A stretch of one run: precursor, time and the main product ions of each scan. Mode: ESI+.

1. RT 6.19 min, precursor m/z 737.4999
S (over 20%)	737.502

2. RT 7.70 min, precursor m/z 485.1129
S (over 20%)	485.113
W (up to 5%)	485.014

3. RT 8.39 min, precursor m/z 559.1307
S (over 20%)	559.131
W (up to 5%)	90.976; 158.964; 184.888; 216.923; 220.935; 226.952; 301.063; 357.063

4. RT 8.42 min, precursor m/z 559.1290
S (over 20%)	559.132
M (5 to 20%)	158.964; 184.889; 216.924

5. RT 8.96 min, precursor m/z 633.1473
S (over 20%)	226.951; 633.150
M (5 to 20%)	90.977; 158.964; 252.877; 357.069
W (up to 5%)	184.889; 301.066; 346.792; 355.068

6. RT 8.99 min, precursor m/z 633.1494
S (over 20%)	226.950; 633.150
M (5 to 20%)	158.964; 357.068
W (up to 5%)	90.975; 225.061; 301.064; 346.789; 355.069; 362.926

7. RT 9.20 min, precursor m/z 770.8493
S (over 20%)	226.951; 362.928
M (5 to 20%)	158.965; 184.072; 216.920; 265.963; 320.866; 430.910; 768.526

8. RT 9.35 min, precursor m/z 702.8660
S (over 20%)	158.962; 226.952
M (5 to 20%)	90.977; 184.075; 216.924; 265.959; 362.922; 430.917
W (up to 5%)	184.891

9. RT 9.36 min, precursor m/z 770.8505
S (over 20%)	158.964; 226.950; 362.924
M (5 to 20%)	90.976; 216.921; 265.961; 294.937; 430.918; 627.530
W (up to 5%)	628.527

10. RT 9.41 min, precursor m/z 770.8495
S (over 20%)	158.965; 226.950; 362.924
M (5 to 20%)	146.979; 184.074; 265.964; 294.933; 430.909

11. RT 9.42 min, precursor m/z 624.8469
S (over 20%)	622.028
M (5 to 20%)	226.951; 477.987; 540.003; 623.032
W (up to 5%)	558.019

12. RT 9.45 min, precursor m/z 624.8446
S (over 20%)	622.029
M (5 to 20%)	540.006; 623.032
W (up to 5%)	226.950; 477.987; 558.015

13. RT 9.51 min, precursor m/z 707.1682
S (over 20%)	707.170
M (5 to 20%)	226.951
W (up to 5%)	90.975; 129.987; 158.963; 216.924; 265.960; 355.072; 356.069; 373.098

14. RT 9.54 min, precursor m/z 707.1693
S (over 20%)	226.951; 707.170
M (5 to 20%)	90.978; 129.988; 158.963; 184.070; 197.975; 200.956; 216.923; 265.961

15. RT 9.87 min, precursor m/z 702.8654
S (over 20%)	158.963; 226.951
M (5 to 20%)	90.977; 129.987; 265.963; 294.939; 362.928; 430.915
W (up to 5%)	216.920; 227.953

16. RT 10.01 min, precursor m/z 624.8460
S (over 20%)	622.028
M (5 to 20%)	158.964; 216.922; 226.952; 540.007; 623.031
W (up to 5%)	218.917; 477.985; 558.018

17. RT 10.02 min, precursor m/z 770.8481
S (over 20%)	158.965; 226.950; 362.926
M (5 to 20%)	90.976; 129.985; 227.952; 265.960; 294.936; 430.915
W (up to 5%)	200.950

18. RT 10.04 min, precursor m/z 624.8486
S (over 20%)	622.028
M (5 to 20%)	158.964; 216.923; 226.951; 540.006; 623.032
W (up to 5%)	218.919; 475.992; 477.989; 558.019

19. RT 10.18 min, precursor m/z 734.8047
S (over 20%)	158.965; 226.951; 265.962
M (5 to 20%)	90.977; 129.987; 216.922; 255.932; 362.928
W (up to 5%)	218.920; 227.955

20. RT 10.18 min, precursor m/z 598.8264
S (over 20%)	90.976; 158.964; 226.951
M (5 to 20%)	129.987; 197.973; 200.952; 216.924; 265.968; 362.928
W (up to 5%)	294.938

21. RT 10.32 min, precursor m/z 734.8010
S (over 20%)	158.964; 226.951
M (5 to 20%)	90.979; 197.974; 216.923; 243.940; 255.936; 265.963; 362.925
W (up to 5%)	294.936

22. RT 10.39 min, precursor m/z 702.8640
S (over 20%)	158.965; 226.951
M (5 to 20%)	90.976; 129.987; 216.920; 362.925; 430.915
W (up to 5%)	227.954; 265.961; 294.938

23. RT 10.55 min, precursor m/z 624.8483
S (over 20%)	216.922; 226.952; 622.027; 623.033
M (5 to 20%)	90.977; 158.964; 218.920; 477.990; 540.007
W (up to 5%)	129.988

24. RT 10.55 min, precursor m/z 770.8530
S (over 20%)	158.963; 226.951; 362.924
M (5 to 20%)	90.976; 216.924; 265.962; 294.939; 430.914
W (up to 5%)	129.988; 227.947

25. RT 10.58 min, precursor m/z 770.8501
S (over 20%)	226.951
M (5 to 20%)	90.977; 129.986; 158.964; 216.922; 265.962; 294.938; 362.925; 430.914
W (up to 5%)	227.955

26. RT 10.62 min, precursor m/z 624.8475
S (over 20%)	216.922; 226.951; 622.030
M (5 to 20%)	90.976; 158.964; 218.921; 540.009; 623.030
W (up to 5%)	477.989; 558.017

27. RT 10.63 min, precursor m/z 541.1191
S (over 20%)	129.987; 158.965; 265.961; 541.122
M (5 to 20%)	90.976; 197.973; 200.951; 216.926; 226.949; 301.059

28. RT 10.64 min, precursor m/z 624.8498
S (over 20%)	226.951; 622.028
M (5 to 20%)	90.976; 158.964; 216.922; 218.922; 540.006; 623.034
W (up to 5%)	352.898; 621.942

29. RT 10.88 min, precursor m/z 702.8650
S (over 20%)	158.964; 226.951
M (5 to 20%)	90.976; 227.956; 265.963; 294.939; 362.926
W (up to 5%)	129.987; 430.916

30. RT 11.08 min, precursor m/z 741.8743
S (over 20%)	129.987; 158.963; 226.951; 265.963
M (5 to 20%)	197.977; 200.949; 216.921; 294.938; 362.931; 401.935

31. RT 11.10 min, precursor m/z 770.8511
S (over 20%)	158.964; 226.951; 362.926
M (5 to 20%)	90.977; 129.987; 265.962; 294.939; 430.913
W (up to 5%)	227.957; 498.898

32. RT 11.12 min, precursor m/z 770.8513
S (over 20%)	226.951
M (5 to 20%)	158.964; 265.965; 294.939; 362.925; 430.912
W (up to 5%)	90.976; 227.955

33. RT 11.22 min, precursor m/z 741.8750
S (over 20%)	129.988; 158.965; 226.950; 265.961
M (5 to 20%)	197.976; 200.953; 216.924; 362.932; 401.931; 469.926

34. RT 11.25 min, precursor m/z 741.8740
S (over 20%)	226.951; 265.962
M (5 to 20%)	90.978; 129.987; 158.963; 197.976; 266.967; 362.926; 401.935; 469.922

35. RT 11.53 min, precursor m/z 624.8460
S (over 20%)	158.964; 216.922; 226.950; 622.027
M (5 to 20%)	90.976; 129.986; 218.918; 477.984; 540.002; 623.027

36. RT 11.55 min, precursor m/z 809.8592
S (over 20%)	158.964; 226.952; 265.961; 401.936
M (5 to 20%)	90.977; 129.988; 197.976; 362.927; 430.912; 469.927

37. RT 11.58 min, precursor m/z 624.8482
S (over 20%)	158.965; 216.923; 226.951; 622.028
M (5 to 20%)	90.976; 218.920; 265.959; 393.971; 540.005; 623.030

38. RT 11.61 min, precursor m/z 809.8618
S (over 20%)	226.951; 265.961
M (5 to 20%)	90.976; 129.987; 158.964; 197.975; 362.930; 401.939; 430.910; 469.926

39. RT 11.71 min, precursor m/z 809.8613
S (over 20%)	226.951; 265.962; 362.925; 401.936; 469.924
M (5 to 20%)	90.977; 129.987; 158.964; 197.973; 430.912

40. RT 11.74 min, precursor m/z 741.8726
S (over 20%)	129.988; 158.964; 226.952; 265.962
M (5 to 20%)	90.977; 197.973; 362.924; 401.939; 430.910; 469.924

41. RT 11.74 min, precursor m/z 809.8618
S (over 20%)	226.951; 265.963; 401.938
M (5 to 20%)	129.988; 158.964; 266.965; 294.937; 362.925; 430.911; 469.926

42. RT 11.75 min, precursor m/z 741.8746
S (over 20%)	129.987; 158.963; 226.951; 265.962
M (5 to 20%)	90.977; 197.973; 336.929; 362.925; 401.935; 430.911

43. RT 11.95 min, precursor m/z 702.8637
S (over 20%)	226.951
M (5 to 20%)	90.977; 158.963; 294.938; 362.926; 430.914
W (up to 5%)	227.953; 265.959

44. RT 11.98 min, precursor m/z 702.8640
S (over 20%)	158.964; 226.951
M (5 to 20%)	90.977; 294.938; 362.927; 430.912
W (up to 5%)	265.963

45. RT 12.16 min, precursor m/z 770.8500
S (over 20%)	158.963; 226.951; 362.926
M (5 to 20%)	90.977; 294.939; 430.912
W (up to 5%)	227.953

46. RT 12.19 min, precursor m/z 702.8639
S (over 20%)	226.951
M (5 to 20%)	90.977; 158.964; 294.939; 362.926; 430.917
W (up to 5%)	227.955

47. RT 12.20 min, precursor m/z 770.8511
S (over 20%)	226.951; 362.926
M (5 to 20%)	158.964; 294.939; 430.913
W (up to 5%)	90.977; 227.955; 498.900

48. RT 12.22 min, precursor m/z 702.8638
S (over 20%)	158.964; 226.951
M (5 to 20%)	90.977; 362.926; 430.915
W (up to 5%)	227.955; 294.939

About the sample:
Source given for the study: Mus musculus
Mass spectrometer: impact
Study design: Untargeted metabolomics of mouse reproductive tract tissue after vaginal colonization with GBS, Candida or Trichomonas. Tissues sampled are vagina, cervix and uterus at different days post colonization.
Preparation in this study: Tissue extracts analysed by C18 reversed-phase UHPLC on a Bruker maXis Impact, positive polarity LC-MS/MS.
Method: C18 RP-UHPLC positive maXis Impact
Keywords: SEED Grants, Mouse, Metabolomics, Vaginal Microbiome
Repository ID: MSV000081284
